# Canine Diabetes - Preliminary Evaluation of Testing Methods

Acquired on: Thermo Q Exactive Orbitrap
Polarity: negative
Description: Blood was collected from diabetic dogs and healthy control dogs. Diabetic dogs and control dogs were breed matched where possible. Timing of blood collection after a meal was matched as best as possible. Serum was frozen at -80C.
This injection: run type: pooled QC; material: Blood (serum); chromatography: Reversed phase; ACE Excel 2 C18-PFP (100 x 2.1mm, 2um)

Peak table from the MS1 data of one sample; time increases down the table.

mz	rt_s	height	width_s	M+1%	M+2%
257.9688	442	9.6e4	6	-	-
240.9788	443	6.4e5	5	8	4
368.9717	443	4.2e5	4	15	10
302.9491	443	2.5e5	5	14	-
230.9487	443	1.8e5	5	-	-
308.9661	443	2.0e5	6	11	-
262.9867	444	1.4e5	2	11	-
230.0492	444	1.3e5	2	-	-
247.1185	445	1.3e5	2	-	-
136.0516	445	1.5e5	89	-	-
262.0331	445	1.4e5	2	17	-
242.0128	446	1.3e5	2	-	-
186.0772	446	1.2e5	5	-	-
265.0305	446	1.1e5	4	-	-
124.0405	446	2.8e5	3	8	-
187.0142	446	1.9e5	4	-	-
131.0713	446	4.4e5	6	7	-
259.0134	446	2.9e5	5	10	-
283.0799	446	2.0e5	2	12	-
274.0391	446	1.4e5	2	-	-
140.0466	446	1.0e5	78	-	-
251.0686	446	9.7e4	2	16	32
151.0400	447	2.7e5	3	-	-
370.0776	448	3.5e5	2	17	-
201.0768	448	1.8e5	2	8	-
203.9970	448	5.7e5	3	7	5
229.1556	448	3.1e5	2	10	-
221.0930	448	2.2e5	2	10	-
179.0462	448	1.5e5	2	-	-
247.0269	448	1.4e5	2	11	-
113.0243	448	6.5e5	2	6	-
257.0642	448	6.4e5	2	9	-
319.0346	448	1.8e5	2	11	-
311.0085	448	1.7e5	2	13	-
204.0298	448	1.3e5	2	6	-
225.0535	448	1.1e5	2	-	-
246.9917	448	1.0e5	3	-	-
249.0379	449	7.1e5	2	10	3
239.0092	449	1.8e5	2	14	31
171.0664	449	9.8e4	2	-	-
343.0667	449	2.6e5	2	18	-
164.8362	449	2.4e5	3	-	-
202.1084	449	1.5e5	2	-	-
247.1187	450	2.0e5	2	-	-
251.0685	450	1.3e5	2	19	30
167.0384	450	1.1e5	3	-	-
277.0156	450	1.1e5	2	-	-
429.1741	450	8.0e5	1	18	4
407.1919	450	5.0e5	1	17	-
293.0620	450	3.7e5	2	12	-
261.0509	450	3.2e5	2	13	36
315.0697	450	3.0e5	2	13	-
445.1391	450	2.9e5	1	24	-
301.0690	450	2.3e5	2	12	-
451.1562	450	2.1e5	1	20	-
185.0818	450	2.0e5	2	-	-
355.0322	450	1.8e5	2	-	-
303.0172	450	1.7e5	2	7	-
331.0344	450	1.4e5	2	-	-
467.1212	450	1.3e5	1	23	-
292.9886	450	1.2e5	2	-	-
293.0864	450	1.0e5	1	-	-
317.0852	450	1.0e5	2	-	-
209.0678	451	6.1e5	2	8	-
317.0335	451	4.5e5	2	14	-
189.1132	451	7.8e5	3	10	-
227.1036	451	1.0e5	2	12	-
411.1267	452	1.2e5	2	17	-
230.9967	452	1.6e5	3	9	-
175.9594	452	1.5e5	74	-	-
187.0975	452	5.1e5	5	9	-
208.0614	452	3.2e5	2	-	-
121.0296	452	2.3e5	3	-	-
249.0379	452	1.2e5	2	13	-
169.0507	453	1.3e5	3	-	-
98.0245	454	1.6e5	48	-	-
75.0082	454	9.9e4	47	-	-
157.0506	454	3.7e5	3	7	-
172.0980	454	2.8e5	2	10	-
164.9272	454	4.6e5	77	-	-
242.9433	454	4.4e5	77	-	-
190.9284	454	4.3e5	79	-	-
222.0771	455	6.0e5	2	12	-
246.9916	455	3.5e5	2	8	5
146.9386	455	2.9e5	80	-	-
166.9243	455	1.5e5	76	-	-
144.0456	455	1.2e5	2	-	-
309.1192	455	1.1e5	2	-	-
215.0923	455	6.9e5	2	11	-
92.0250	455	1.4e5	12	-	-
171.0664	455	2.3e5	2	8	-
257.0643	455	4.0e5	2	10	-
113.0243	455	3.7e5	2	5	-
199.0587	455	3.5e5	2	5	-
319.0346	455	1.1e5	2	12	-
261.0291	455	9.8e4	2	-	-
188.0929	456	4.8e5	3	-	-
248.9602	456	1.3e5	6	-	-
156.0666	457	2.5e5	3	8	-
97.0040	457	1.9e5	4	-	-
168.0668	457	9.8e4	2	-	-
220.9395	457	4.3e5	3	-	-
145.0508	457	2.2e5	3	-	-
260.0328	457	1.9e5	2	-	-
336.0594	457	1.5e5	3	25	-
249.0072	457	1.3e5	2	-	-
230.1031	457	4.7e5	2	11	-
152.0465	457	2.2e5	78	-	-
494.1436	457	2.0e5	2	34	-
175.0615	457	1.5e5	3	-	-
332.1250	457	1.2e5	2	-	-
264.0602	457	1.0e5	3	-	-
432.1730	458	8.0e5	2	32	7
249.0879	458	6.8e5	2	15	-
413.2100	458	2.1e5	2	34	-
289.1222	458	1.8e5	2	15	-
293.1142	458	1.5e5	1	19	-
201.0770	458	1.4e5	2	-	-
205.0954	458	1.4e5	2	-	-
334.0440	458	1.3e5	3	20	-
252.1068	458	1.2e5	2	26	-
652.2284	458	1.0e5	2	45	-
491.1250	458	5.2e5	2	26	-
133.0143	458	4.9e5	2	-	-
233.0124	458	4.0e5	2	8	3
116.0502	458	2.6e5	2	-	-
497.1408	458	2.1e5	2	36	-
92.0066	458	2.1e5	13	-	-
132.9951	458	1.9e5	2	-	-
242.0780	458	1.0e5	2	-	-
239.0592	458	5.1e5	2	14	30
165.0192	458	3.9e5	2	7	-
157.0506	458	3.0e5	2	-	-
216.9811	458	2.6e5	2	9	-
649.2095	458	1.8e5	2	40	-
113.0607	458	1.4e5	2	-	-
655.2246	458	1.1e5	2	28	-
333.0405	458	7.5e5	3	-	-
261.0411	458	5.7e5	3	13	32
187.0613	458	1.3e5	3	-	-
169.0508	458	1.2e5	2	-	-
328.0971	458	1.2e5	1	-	-
127.0513	458	1.0e5	95	-	-
339.1658	459	1.4e5	2	19	-
210.0883	459	1.4e5	2	-	-
213.0771	459	1.3e5	3	-	-
437.1825	459	9.7e4	1	-	-
175.0975	459	5.4e5	2	10	-
339.0572	459	2.9e5	4	20	-
323.0118	459	1.1e5	3	13	32
269.0691	459	1.1e5	1	19	-
173.0929	459	9.6e4	2	-	-
261.1341	459	1.5e5	2	12	-
349.0126	459	1.2e5	3	-	-
257.1031	459	1.3e5	2	-	-
218.9968	459	1.0e5	3	-	-
228.9810	460	5.1e5	2	9	4
230.0127	461	4.6e5	2	8	5
188.0352	461	3.2e5	2	11	-
217.0716	461	3.8e5	2	8	-
207.0428	461	2.8e5	2	9	33
369.0113	461	1.9e5	2	13	-
245.1029	461	1.1e5	2	-	-
290.9954	461	1.1e5	2	-	-
229.0248	461	1.0e5	2	-	-
301.0241	462	8.0e5	2	12	2
307.0410	462	3.0e5	2	12	-
211.0612	462	1.8e5	2	-	-
316.9962	462	1.5e5	2	13	10
296.9387	462	1.3e5	2	14	67
259.1081	462	1.9e5	2	15	-
138.0561	463	2.9e5	2	8	-
182.0459	463	1.6e5	2	-	-
184.0615	463	1.4e5	2	-	-
246.9916	463	1.2e5	2	-	-
215.0922	463	1.2e5	2	-	-
241.1193	463	1.1e5	2	17	-
301.1768	464	4.1e5	2	16	-
201.0768	464	1.5e5	2	13	-
172.0980	464	7.3e5	2	8	-
255.0850	465	1.3e5	2	9	-
141.0558	465	9.6e4	2	-	-
293.1143	465	4.0e5	2	14	-
157.0506	465	2.2e5	2	8	-
257.1017	466	9.8e4	3	12	-
182.0459	466	9.7e4	2	-	-
145.0870	466	1.7e5	2	-	-
229.1080	466	1.6e5	3	10	-
353.1452	466	1.6e5	2	14	-
252.0875	467	1.5e5	2	13	-
106.0409	468	3.4e5	108	-	-
129.0194	468	2.9e5	2	5	-
301.0904	468	2.2e5	2	12	-
199.0588	468	2.2e5	3	-	-
92.0250	469	1.3e5	6	-	-
331.0492	469	1.3e5	2	15	-
137.0244	469	1.8e5	2	-	-
130.0874	469	9.8e4	2	-	-
201.0768	470	2.4e5	2	11	-
203.0924	470	1.1e5	2	10	-
